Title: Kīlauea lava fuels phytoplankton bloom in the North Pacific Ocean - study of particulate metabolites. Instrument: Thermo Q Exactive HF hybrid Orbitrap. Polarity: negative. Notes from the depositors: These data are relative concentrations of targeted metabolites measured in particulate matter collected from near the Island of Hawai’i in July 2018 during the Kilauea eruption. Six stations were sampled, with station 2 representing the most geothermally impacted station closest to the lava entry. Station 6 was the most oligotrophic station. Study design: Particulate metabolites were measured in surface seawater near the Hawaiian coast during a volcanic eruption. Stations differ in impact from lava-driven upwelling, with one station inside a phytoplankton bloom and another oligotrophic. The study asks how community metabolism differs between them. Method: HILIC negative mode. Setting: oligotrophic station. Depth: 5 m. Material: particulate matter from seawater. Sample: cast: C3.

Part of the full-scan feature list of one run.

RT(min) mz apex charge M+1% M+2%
21.54 164.0458 1.5e6 - - -
21.54 123.0553 1.5e6 - - -
21.54 175.0619 1.3e6 - - -
21.54 161.0462 1.3e6 - - -
21.54 117.0195 1.2e6 - - -
21.54 113.0346 1.1e6 - - -
21.54 80.9156 1.1e6 - - -
21.54 94.0287 1.1e6 - - -
21.54 75.0076 1.0e6 - - -
21.54 173.0463 1.0e6 - - -
21.54 189.0777 8.8e5 - - -
21.54 78.9177 8.3e5 - - -
21.54 93.0334 6.5e5 - - -
21.54 186.0781 4.3e5 - - -
21.54 165.0410 4.0e5 - - -
